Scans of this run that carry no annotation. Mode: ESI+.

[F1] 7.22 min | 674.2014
[104.1045, 100]
[105.1101, 55]
[666.8422, 43]
[184.0698, 40]
[383.2067, 28]
[640.8392, 27]
[162.0660, 24]
[586.4341, 24]
[73.0810, 24]
[155.0685, 23]
[291.1864, 21]
[593.2367, 20]
[165.0528, 20]
[297.2062, 18]

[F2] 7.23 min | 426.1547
[184.0726, 100]
[111.1115, 91]
[133.0991, 68]
[59.0610, 64]
[218.9976, 63]
[331.9523, 61]
[308.9031, 58]
[251.1955, 58]
[139.1006, 56]
[185.1149, 56]
[119.0821, 54]
[284.1431, 51]
[165.0338, 50]
[203.1066, 48]

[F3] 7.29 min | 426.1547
[81.0696, 100]
[119.0782, 92]
[292.8872, 76]
[111.1129, 74]
[164.0704, 71]
[202.9197, 63]
[267.1659, 61]
[59.0641, 52]
[185.1204, 51]
[243.1600, 49]
[139.1055, 47]
[237.1421, 46]
[139.0648, 45]
[80.0523, 44]

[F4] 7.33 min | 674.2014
[184.0701, 100]
[104.1056, 79]
[220.8018, 45]
[140.0615, 40]
[221.1325, 33]
[89.0617, 33]
[101.0965, 32]
[221.9320, 32]
[166.1120, 32]
[131.0820, 31]
[630.3236, 29]
[445.0195, 27]
[91.8668, 27]
[245.1503, 26]

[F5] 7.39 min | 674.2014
[104.1046, 100]
[658.2430, 30]
[425.0612, 24]
[184.0755, 22]
[583.1088, 21]
[157.0980, 18]
[547.3658, 17]
[451.2616, 16]
[586.7083, 16]
[479.4052, 15]
[195.0844, 15]
[193.0593, 13]
[105.0765, 13]
[617.9670, 12]

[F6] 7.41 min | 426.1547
[119.0828, 100]
[267.1595, 62]
[383.2669, 55]
[163.1069, 47]
[123.0379, 40]
[155.1058, 39]
[161.0221, 38]
[278.2013, 35]
[123.0750, 32]
[89.0564, 32]
[147.1030, 31]
[111.0397, 31]
[80.9448, 30]
[294.1763, 29]

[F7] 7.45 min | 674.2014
[104.1084, 100]
[184.0667, 97]
[624.2075, 54]
[538.2404, 51]
[89.0552, 50]
[506.3520, 49]
[639.2162, 48]
[516.0706, 43]
[133.0924, 43]
[67.0507, 40]
[546.3378, 38]
[371.2134, 35]
[592.8043, 34]
[309.1692, 32]

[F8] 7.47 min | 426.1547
[59.0596, 100]
[227.1158, 65]
[71.0831, 36]
[97.0611, 36]
[192.1813, 33]
[184.0723, 33]
[313.1246, 32]
[388.1735, 30]
[347.1620, 29]
[267.1641, 27]
[387.2736, 26]
[60.0732, 24]
[323.8006, 23]
[123.0336, 22]

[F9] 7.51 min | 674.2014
[104.1050, 100]
[184.0776, 23]
[117.0897, 22]
[265.1305, 19]
[490.3056, 17]
[325.2457, 11]
[473.1042, 10]
[657.3210, 10]
[105.1104, 9]
[642.7242, 9]
[541.3793, 9]
[546.3229, 8]
[491.8246, 8]
[293.1864, 8]

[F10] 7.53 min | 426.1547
[59.0594, 100]
[133.0881, 94]
[113.0561, 88]
[426.1510, 64]
[215.0020, 57]
[60.0623, 52]
[97.0637, 50]
[115.0650, 49]
[345.2658, 49]
[271.0355, 47]
[69.0375, 45]
[385.2021, 45]
[186.9170, 42]
[325.1594, 42]

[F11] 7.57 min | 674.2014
[104.1064, 100]
[184.0670, 90]
[149.0148, 54]
[73.0233, 45]
[447.2039, 36]
[539.1526, 35]
[133.0874, 33]
[565.6733, 32]
[454.0583, 29]
[638.1207, 28]
[253.1121, 28]
[276.8839, 26]
[347.1891, 26]
[155.0634, 26]

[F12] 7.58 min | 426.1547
[137.1310, 100]
[57.0704, 89]
[104.1076, 88]
[59.0593, 82]
[311.1789, 78]
[109.1018, 73]
[123.1067, 72]
[95.0843, 69]
[112.0907, 69]
[282.1569, 69]
[289.0126, 64]
[203.1460, 57]
[121.1111, 57]
[276.0244, 53]

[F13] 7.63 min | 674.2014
[104.1072, 100]
[361.1099, 59]
[71.0833, 48]
[646.8709, 45]
[377.1933, 43]
[616.6293, 41]
[660.2106, 40]
[543.8992, 38]
[311.2892, 36]
[480.7162, 36]
[628.9443, 36]
[506.3747, 35]
[637.2384, 33]
[546.3530, 31]

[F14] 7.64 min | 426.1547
[163.0194, 100]
[123.1163, 100]
[87.0403, 78]
[333.1618, 62]
[229.1539, 57]
[217.2102, 56]
[129.0891, 54]
[267.0564, 52]
[287.1232, 49]
[123.0403, 48]
[81.0696, 48]
[202.8768, 47]
[185.1123, 47]
[179.1438, 46]

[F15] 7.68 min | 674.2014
[104.1088, 100]
[89.0605, 67]
[634.7932, 48]
[520.2559, 40]
[184.0690, 38]
[181.1566, 35]
[415.1638, 34]
[551.4229, 34]
[269.1631, 33]
[383.0889, 32]
[371.2015, 30]
[119.0680, 29]
[331.1131, 27]
[546.3552, 26]

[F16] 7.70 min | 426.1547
[185.1161, 100]
[318.1372, 75]
[345.0036, 71]
[113.0550, 71]
[123.1130, 68]
[161.0860, 62]
[355.2023, 61]
[311.1669, 61]
[161.0273, 58]
[361.2127, 57]
[367.2652, 56]
[389.2126, 53]
[409.2039, 52]
[344.0534, 50]

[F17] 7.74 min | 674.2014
[104.1061, 100]
[184.0747, 56]
[546.3250, 43]
[117.0942, 41]
[87.0393, 40]
[506.3432, 38]
[477.1301, 32]
[59.0478, 32]
[232.1398, 28]
[204.9548, 27]
[57.0345, 25]
[578.2830, 24]
[476.3380, 24]
[480.7494, 23]

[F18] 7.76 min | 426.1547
[328.8754, 100]
[333.0966, 97]
[123.0434, 82]
[59.0657, 81]
[330.8808, 77]
[181.0826, 77]
[137.0496, 76]
[309.9911, 72]
[129.0538, 70]
[320.1887, 65]
[165.1589, 63]
[312.8296, 59]
[185.1197, 58]
[294.8857, 58]

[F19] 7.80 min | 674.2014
[184.0707, 100]
[506.3516, 91]
[405.2022, 74]
[104.1096, 74]
[249.0134, 69]
[334.9720, 68]
[616.3866, 68]
[59.0546, 66]
[231.1151, 66]
[534.6589, 65]
[546.3563, 64]
[83.0503, 57]
[600.2322, 54]
[516.2392, 52]

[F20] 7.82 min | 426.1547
[255.1198, 100]
[308.9311, 69]
[298.9196, 68]
[316.2291, 67]
[95.0845, 65]
[219.0979, 62]
[175.0658, 62]
[189.1227, 56]
[118.0340, 55]
[178.0540, 54]
[167.0659, 54]
[285.1328, 53]
[355.2385, 53]
[331.8985, 53]

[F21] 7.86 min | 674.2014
[104.1048, 100]
[184.0788, 39]
[59.0578, 20]
[86.0985, 20]
[73.0596, 20]
[432.2600, 19]
[600.1845, 19]
[430.1793, 18]
[334.9519, 15]
[606.2483, 15]
[377.9830, 14]
[57.0666, 13]
[620.3437, 13]
[646.8970, 13]

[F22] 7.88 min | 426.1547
[109.1008, 100]
[86.0976, 89]
[161.0229, 69]
[201.9064, 68]
[209.1121, 67]
[255.1268, 59]
[311.2963, 54]
[390.9868, 50]
[123.1163, 49]
[158.1168, 47]
[409.2811, 45]
[221.0690, 42]
[101.0198, 42]
[97.0620, 41]

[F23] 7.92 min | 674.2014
[104.1070, 100]
[184.0699, 44]
[133.0830, 38]
[601.1651, 28]
[273.0838, 28]
[163.0558, 27]
[659.4662, 24]
[572.1128, 24]
[543.8114, 21]
[601.9557, 20]
[600.2239, 20]
[618.4918, 18]
[57.0725, 18]
[600.5302, 18]

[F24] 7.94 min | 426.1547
[69.0681, 100]
[101.0573, 98]
[271.1440, 89]
[156.0903, 80]
[119.0829, 69]
[83.0858, 64]
[261.0282, 59]
[393.2202, 58]
[175.1494, 57]
[87.0950, 55]
[253.2125, 55]
[408.2117, 54]
[277.1163, 53]
[238.8897, 53]

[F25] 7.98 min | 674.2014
[104.1059, 100]
[656.2810, 17]
[59.0591, 17]
[134.0903, 15]
[658.2281, 14]
[80.9461, 14]
[143.0733, 13]
[238.1648, 13]
[638.2442, 12]
[388.2788, 12]
[310.1772, 12]
[225.1540, 11]
[505.1749, 11]
[469.3116, 10]

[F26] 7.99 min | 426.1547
[59.0594, 100]
[109.0977, 88]
[273.8410, 87]
[222.2293, 74]
[385.2380, 73]
[281.0733, 70]
[324.8487, 70]
[311.2874, 69]
[177.0497, 62]
[104.1075, 62]
[310.1734, 57]
[337.8325, 55]
[83.0479, 54]
[213.0666, 54]

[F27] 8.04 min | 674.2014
[104.1074, 100]
[184.0698, 54]
[527.3343, 54]
[548.2574, 49]
[323.1370, 42]
[349.2617, 41]
[502.2762, 39]
[587.6859, 37]
[658.2162, 34]
[384.8548, 33]
[503.1658, 32]
[548.3260, 32]
[133.0778, 31]
[384.1649, 31]

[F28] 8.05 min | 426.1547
[155.1075, 100]
[101.0531, 76]
[69.0681, 70]
[225.1361, 67]
[93.0653, 67]
[329.1599, 66]
[315.0710, 63]
[95.0833, 60]
[327.2131, 58]
[420.1878, 57]
[309.2728, 53]
[300.8560, 52]
[137.0513, 50]
[408.2268, 50]

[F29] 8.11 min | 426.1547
[184.0670, 100]
[124.9339, 74]
[334.1747, 70]
[127.0690, 70]
[128.0787, 55]
[368.9970, 55]
[175.0347, 54]
[161.0310, 52]
[277.8794, 51]
[135.0760, 48]
[385.1977, 47]
[163.0064, 44]
[322.3181, 44]
[369.1719, 43]

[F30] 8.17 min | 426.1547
[385.3373, 100]
[358.1562, 94]
[133.0951, 91]
[95.0880, 86]
[99.0742, 80]
[165.0830, 78]
[350.7938, 73]
[204.9345, 70]
[57.0680, 69]
[146.0609, 69]
[217.1896, 67]
[107.0839, 66]
[147.0808, 64]
[133.1163, 63]

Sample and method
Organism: Homo sapiens
Mass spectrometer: 6520 Quadrupole Time-of-Flight LC/MS
Study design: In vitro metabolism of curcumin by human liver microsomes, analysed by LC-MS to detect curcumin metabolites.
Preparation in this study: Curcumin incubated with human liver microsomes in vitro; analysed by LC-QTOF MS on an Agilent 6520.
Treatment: curcumin
Material: human liver microsomes
Setting: in vitro incubation
Project: curcumin metabolite by human liver microsomes in vitro
Tags: curcumin, metabolite
Accession: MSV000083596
